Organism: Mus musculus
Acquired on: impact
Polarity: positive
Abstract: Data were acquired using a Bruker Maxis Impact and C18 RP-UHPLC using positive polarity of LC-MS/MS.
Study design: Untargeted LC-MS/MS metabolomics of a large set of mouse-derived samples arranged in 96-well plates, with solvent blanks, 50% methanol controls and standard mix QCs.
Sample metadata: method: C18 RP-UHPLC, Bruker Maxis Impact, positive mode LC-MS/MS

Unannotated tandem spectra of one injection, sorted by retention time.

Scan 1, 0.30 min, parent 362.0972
Major | 203.052	145.048	127.038	85.028
Moderate | 279.038	261.029	219.017	200.045	191.038	189.006	185.041	182.037	177.007	170.034	163.061	158.994	152.054	128.042	115.038	109.028	101.023	97.028

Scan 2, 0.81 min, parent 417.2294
Major | 136.075	129.102
Moderate | 408.265	351.164	286.174	240.133	239.147	202.085	197.125	189.120	185.164	181.093	169.134	147.043	137.079	129.066	128.084	119.049	86.095

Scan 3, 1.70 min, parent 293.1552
Major | 136.075	129.102	91.053
Moderate | 240.129	239.151	147.041	137.077	130.106	120.081	119.049	84.081
Minor | 186.130	139.087	128.085	112.075	92.055	84.043

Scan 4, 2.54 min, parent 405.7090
Major | 136.074
Moderate | 391.193	244.126	240.132	239.147	233.149	227.104	222.125	181.096	171.112	147.075	147.043	137.077	129.101	120.081	119.048	107.047	91.054	84.044	70.065
Minor | 245.129	86.099

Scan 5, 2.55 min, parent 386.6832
Major | 244.139	227.112	136.074
Moderate | 379.206	245.142	228.113	209.102	185.096	182.082	165.053	157.096	147.042	138.065	137.078	123.043	119.048	70.064
Minor | 380.209	275.147	150.052	115.086	91.053

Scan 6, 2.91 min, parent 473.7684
Major | 136.074
Moderate | 399.257	292.125	268.164	240.133	239.149	203.137	197.128	181.095	169.132	147.042	137.078	132.100	129.101	119.047	86.095
Minor | 400.673	275.102	202.085	129.064	91.053	84.080

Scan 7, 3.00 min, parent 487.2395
Major | 136.074
Moderate | 407.189	404.226	390.162	293.113	292.127	240.133	239.149	226.117	182.079	181.095	165.052	147.042	137.078	129.101	119.047
Minor | 387.200	369.190	247.104	198.122	120.079	91.053

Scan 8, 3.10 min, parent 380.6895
Major | 287.148	136.073	120.079
Moderate | 304.175	288.151	270.122	268.137	245.127	228.101	185.105	165.054	157.108	138.062	129.100	123.042	119.048	112.085	110.070	103.053
Minor | 321.196	143.080	115.085

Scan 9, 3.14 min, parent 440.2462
Major | 292.198	204.100	147.043	129.101
Moderate | 438.239	293.204	276.176	275.172	244.128	231.094	221.125	206.117	205.100	203.079	148.051	136.075	120.079	119.048	110.069	86.094	84.044	72.078

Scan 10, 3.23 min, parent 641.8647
Major | 244.126
Moderate | 245.129	227.100	201.121	173.126	147.074
Minor | 631.335	503.241	440.246	416.210	398.199	303.128	288.155	216.131	216.095	130.048	129.100	70.064

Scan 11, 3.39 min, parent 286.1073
Major | 197.060	164.081	163.073	135.078
Moderate | 179.050	169.066	165.084	155.014	151.056	149.057	140.998	139.019	123.042	107.084
Minor | 198.063	146.070	145.063	136.082	127.019	124.049	121.062	117.068

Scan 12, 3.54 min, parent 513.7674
Major | 337.218	235.141	217.130	156.074	155.079	136.073
Moderate | 424.234	423.229	366.210	365.214	338.224	269.154	252.131	245.124	240.168	218.133	183.147	137.076	127.084	120.078	110.069	70.063

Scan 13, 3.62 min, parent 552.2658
Major | 327.128	299.134	136.073
Moderate | 426.198	369.211	352.202	351.197	328.129	300.138	293.107	292.126	268.159	247.100	230.113	211.142	183.146	182.078	180.099	165.051	137.077	101.067
Minor | 141.064

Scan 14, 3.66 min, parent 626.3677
Major | 624.290	624.027	623.022	245.124	217.131	136.073
Moderate | 540.999	469.236	361.189	360.186	334.173	329.215	320.152	277.149	264.138	263.136	249.155	246.128	218.132	193.094	137.077	129.099

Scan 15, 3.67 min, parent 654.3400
Major | 327.129	299.135	229.151	136.073
Moderate | 328.219	328.132	300.137	230.154
Minor | 426.196	137.076	70.063

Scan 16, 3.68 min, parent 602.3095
Major | 277.150	229.151	197.125	180.099	169.130
Moderate | 602.310	599.275	406.187	388.180	327.168	326.166	286.134	278.155	209.088	199.103	181.098	170.133	159.088	136.073	129.100	120.079	70.064

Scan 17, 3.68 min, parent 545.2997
Major | 315.140	204.109	170.056	159.089
Moderate | 511.245	414.208	341.215	316.141	298.114	287.146	225.099	215.115	200.135	187.083	183.110	181.057	171.060	160.091	132.078	130.063
Minor | 205.114	132.099

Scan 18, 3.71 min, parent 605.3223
Major | 181.094	155.080	136.073
Moderate | 530.330	465.244	464.748	367.227	351.199	292.125	275.099	268.163	240.167	229.151	211.138	185.159	183.145	175.117	159.090	137.074	127.084	86.093	70.064

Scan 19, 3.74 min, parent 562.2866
Major | 263.135	120.078
Moderate | 537.278	536.278	518.268	389.213	373.215	326.166	317.167	303.169	264.139	261.120	245.125	226.151	217.131	209.090	197.125	181.095	169.130	166.085	129.100	70.063

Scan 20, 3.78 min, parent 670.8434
Major | 634.321	300.187	270.115	201.120	173.125
Moderate | 635.324	537.271	521.754	521.254	502.269	480.250	365.213	337.218	301.189	261.120	245.124	235.139	217.129	202.123	174.129	136.073	110.069

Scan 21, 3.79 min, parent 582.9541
Major | 263.135
Moderate | 526.237	395.197	377.191	371.685	334.172	326.166	266.156	264.137	247.139	226.151	219.145	217.130	197.126	169.131	169.094	166.083	136.072	129.099	120.078	110.069	70.064

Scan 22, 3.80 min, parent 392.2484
Major | 120.078
Moderate | 245.182	233.161	121.082	86.095
Minor | 261.155	234.164	103.052

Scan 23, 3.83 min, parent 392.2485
Major | 120.078
Moderate | 233.161	121.081	86.095
Minor | 245.181	103.052

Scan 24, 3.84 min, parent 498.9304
Major | 219.146	129.099	120.078
Moderate | 462.228	461.264	374.168	326.165	276.151	258.139	247.140	245.124	227.098	220.148	217.130	199.104	186.120	169.094	141.099	121.081	70.064
Minor | 467.746	103.053

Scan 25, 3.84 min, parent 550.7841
Major | 337.217	230.109	217.129	155.079	136.074
Moderate | 399.196	366.215	365.213	338.222	263.137	252.130	245.124	240.167	235.141	231.112	227.098	218.137	213.084	183.146	133.057	120.078	70.064

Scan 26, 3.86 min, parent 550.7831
Major | 337.219	230.109	155.079	136.073
Moderate | 484.283	399.197	365.212	338.223	263.134	252.130	246.124	245.124	240.167	235.139	231.112	217.130	213.084	183.146	133.058	127.081	120.078	70.064

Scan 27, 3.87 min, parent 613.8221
Major | 520.277	337.217	300.187	201.120	173.126	156.073	136.073
Moderate | 536.258	521.283	518.244	478.254	423.230	411.248	393.234	366.208	245.125	235.140	217.129	202.120	183.146	129.099	120.078

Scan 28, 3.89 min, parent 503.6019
Major | 219.146	217.130	120.078
Moderate | 475.277	474.256	418.257	326.165	290.166	272.156	247.140	245.124	227.099	220.150	218.133	201.120	199.105	186.120	169.094	141.098	129.099	121.081	70.064

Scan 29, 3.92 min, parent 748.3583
Major | 415.227	211.140	183.146
Moderate | 748.359	547.269	546.265	544.272	431.190	416.230	342.179	318.176	316.129	314.111	212.145	205.095	203.099	185.089	184.148	104.051
Minor | 334.135	188.067	175.104

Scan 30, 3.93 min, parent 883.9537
Major | 300.185	244.125	201.120
Moderate | 883.955	880.871	880.370	734.370	652.834	652.330	555.761	502.271	463.249	301.191	299.130	245.123	235.139	229.152	217.130	202.126	173.125	147.075	136.075

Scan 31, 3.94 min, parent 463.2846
Major | 219.109	191.115	120.078
Moderate | 245.183	233.161	192.117	121.082	86.094
Minor | 332.193	261.157	246.185	220.111	132.099

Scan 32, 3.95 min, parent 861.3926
Major | 350.166	327.129	299.134
Moderate | 660.321	497.266	426.196	421.203	369.209	351.170	332.155	328.133	300.138	268.162	253.115	185.089	183.145	166.083	157.094	136.073
Minor | 352.171	211.142	120.079

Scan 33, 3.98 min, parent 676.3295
Major | 263.134
Moderate | 537.231	536.224	389.210	377.164	376.163	326.166	264.136	245.125	229.098	226.151	217.130	213.120	209.089	201.101	197.125	181.094	169.130	166.083	120.078	104.050	70.064

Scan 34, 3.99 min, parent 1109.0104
Major | 1109.009	950.943	415.227	212.100	183.146
Moderate | 951.948	951.443	845.896	845.397	811.917	737.381	546.264	527.238	462.256	422.230	416.232	413.199	394.238	318.177	316.146	211.141	184.101

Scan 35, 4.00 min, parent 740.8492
Major | 263.134
Moderate | 715.372	714.369	633.326	611.314	610.810	588.290	389.211	326.164	264.137	261.086	245.123	233.090	226.151	217.130	209.087	185.089	181.094	167.078	166.083	70.064
Minor | 374.162

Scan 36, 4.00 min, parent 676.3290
Major | 263.134
Moderate | 676.326	554.238	537.228	536.226	389.206	376.165	373.217	264.137	245.125	229.093	226.151	217.129	213.118	209.087	201.098	181.093	169.133	166.083	129.098	120.077	70.063

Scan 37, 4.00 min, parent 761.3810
Major | 392.187	244.125	180.098	120.078
Moderate | 759.319	748.861	747.859	682.339	673.327	640.359	485.233	410.198	397.158	380.165	365.212	323.167	295.134	269.102	245.126	226.114	159.110	147.072

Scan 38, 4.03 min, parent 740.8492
Major | 463.176	263.134	217.129
Moderate | 714.372	633.328	611.311	610.810	464.185	392.174	389.212	358.140	264.137	261.087	245.125	233.091	226.150	209.090	185.088	167.080	166.084	120.078	70.063

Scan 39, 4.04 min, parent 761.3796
Major | 682.340	640.352	485.233	410.197	392.185	380.166	323.166	269.102	244.124	180.098	120.078
Moderate | 748.359	747.858	682.843	673.329	526.259	397.157	395.221	295.135	231.166	226.114	159.109

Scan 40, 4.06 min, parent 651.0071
Major | 247.139	227.099	219.145	217.129	120.077
Moderate | 545.283	544.947	374.164	326.165	318.174	248.143	245.124	244.087	230.109	220.147	199.104	186.118	169.094	141.099	129.098	121.081	70.063

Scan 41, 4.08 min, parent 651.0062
Major | 247.139	230.109	227.098	219.145	217.129	120.078
Moderate | 594.314	365.213	337.217	326.165	300.186	245.123	220.148	201.119	199.104	183.145	173.125	169.094	141.099	129.099	121.081	70.064

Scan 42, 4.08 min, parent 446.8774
Major | 441.708	441.206	394.189	173.125	136.073
Moderate | 445.246	442.212	398.667	398.178	394.691	392.181	391.672	381.678	345.659	336.142	310.144	272.129	202.079	174.128	171.142	130.047	86.095

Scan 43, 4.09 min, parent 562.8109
Major | 315.139	170.057	159.089
Moderate | 342.174	316.139	298.111	245.110	225.102	215.114	205.112	204.110	187.083	184.112	182.126	171.060	170.090	160.091	146.114	136.072	132.076	129.101	120.075

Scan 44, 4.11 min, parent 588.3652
Major | 343.159
Moderate | 467.232	466.225	344.163
Minor | 245.123	217.128	211.140

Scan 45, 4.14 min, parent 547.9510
Major | 295.139	267.144	227.098	120.078
Moderate | 467.242	461.261	394.205	376.203	326.164	268.151	258.140	245.124	219.149	217.129	199.104	186.119	169.093	141.098	136.074	129.100	121.081	70.063

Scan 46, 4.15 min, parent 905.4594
Major | 905.460	736.362	735.357	491.241	326.165	227.098
Moderate | 741.387	740.384	737.364	641.316	638.308	570.281	492.244	471.216	415.226	387.231	327.167	268.160	265.149	245.123	217.129	199.103

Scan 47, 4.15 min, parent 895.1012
Major | 641.361	640.356	491.251	410.197	392.187	323.166
Moderate | 883.422	882.921	685.809	580.742	543.305	526.259	395.222	393.190	367.226	355.226	315.139	313.143	295.136	226.112	159.110	120.078

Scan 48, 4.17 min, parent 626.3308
Major | 623.021	247.140	219.145	120.077
Moderate | 624.020	622.014	540.995	473.228	467.746	464.279	365.213	343.162	326.164	248.144	245.122	227.097	220.150	218.146	217.129	169.091	141.099	121.081

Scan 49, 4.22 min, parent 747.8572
Major | 277.150
Moderate | 715.371	714.372	633.329	618.320	617.818	389.211	326.166	278.153	261.086	245.124	233.091	226.151	217.131	209.089	197.125	185.088	181.095	180.098	167.079	120.078	70.064

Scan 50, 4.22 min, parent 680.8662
Major | 229.151
Moderate | 672.308	607.312	559.225	251.147	230.152	217.079	189.084	183.145	110.069	70.063
Minor | 494.227	461.279	445.190	365.188	342.233	316.145	277.150	244.089	223.151	215.099	171.073

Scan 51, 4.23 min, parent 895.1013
Major | 681.369	641.359	640.356	410.194	392.186	323.165	229.150
Moderate | 883.427	874.422	685.815	680.865	677.802	673.323	543.306	526.261	491.251	463.254	395.223	367.226	296.156	226.114	120.080

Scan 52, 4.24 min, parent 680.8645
Major | 229.151
Moderate | 559.226	365.185	316.145	251.145	230.153	217.078	189.085	171.073	110.068	70.064
Minor | 672.307	607.309	593.294	494.227	466.233	461.276	445.188	343.155	223.152	211.140	183.147

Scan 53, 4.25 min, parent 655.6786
Major | 247.140	227.098	219.146	217.130	120.078
Moderate | 473.232	445.237	374.164	326.166	318.177	248.140	245.125	220.148	218.133	199.104	186.119	169.094	146.115	141.100	129.100	121.081	70.064

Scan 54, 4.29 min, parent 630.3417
Major | 229.150	187.104
Moderate | 607.313	571.268	494.229	458.179	365.184	251.145	244.088	230.154	215.099	183.143	110.069	70.064
Minor | 608.312	495.228	461.275	460.183	344.140	223.152	188.108	142.084

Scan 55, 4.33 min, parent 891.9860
Major | 891.986	421.165	342.232	292.125	181.093	136.072
Moderate | 730.366	681.905	681.407	617.281	422.168	343.236	326.163	310.208	293.127	275.098	264.130	258.104	211.140	197.125	183.146	169.130

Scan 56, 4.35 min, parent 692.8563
Major | 676.354	394.205	295.138	267.145	227.098	120.078
Moderate | 677.359	473.228	471.215	461.243	460.739	450.259	395.210	351.197	326.166	296.141	268.149	247.139	245.122	219.143	217.129	204.130

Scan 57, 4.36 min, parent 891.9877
Major | 891.983	421.165	292.123	181.094	136.072
Moderate | 745.927	730.363	682.414	681.909	681.404	422.167	343.237	342.233	326.166	310.206	293.125	275.097	258.105	211.141	197.124	183.147	169.131

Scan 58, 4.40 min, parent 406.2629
Major | 120.078
Moderate | 233.159	146.114	121.082	86.094
Minor | 354.243	353.241	349.686	270.189	261.158	259.196	234.164	215.135	211.144	187.143	171.112	103.051	87.097

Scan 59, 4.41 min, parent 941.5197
Major | 941.519	421.165	292.124	136.073
Moderate | 882.981	882.479	826.441	825.939	731.441	730.940	730.364	617.282	615.860	441.299	422.167	293.126	275.098	231.166	211.140	197.124	181.094	169.130

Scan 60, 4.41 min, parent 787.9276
Major | 229.150	215.135	187.141
Moderate | 787.927	431.206	316.181	230.154	188.144	110.068
Minor | 708.315	689.422	607.306	530.271	502.277	494.227	478.269	439.286	413.200	251.144	216.138	183.145	136.072

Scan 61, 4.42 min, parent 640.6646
Major | 181.094	136.073
Moderate | 292.124	275.096	258.071	182.096	169.131	137.076
Minor | 612.314	595.808	595.312	566.809	421.162	293.129	264.128	231.164	230.111	202.082	147.042	119.045	101.068	86.095

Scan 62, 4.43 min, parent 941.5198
Major | 941.520	421.165	292.124	181.094	136.073
Moderate | 882.981	882.479	826.442	825.939	731.441	730.939	730.364	617.282	615.860	441.300	422.168	293.127	275.098	231.166	211.140	197.124	169.130

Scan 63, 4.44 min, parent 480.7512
Major | 181.094	136.073	120.079
Moderate | 458.227	457.727	421.163	359.153	338.131	331.158	292.124	259.194	258.107	220.115	219.109	192.119	191.114	169.130	147.117	147.041	121.081	119.045	86.095
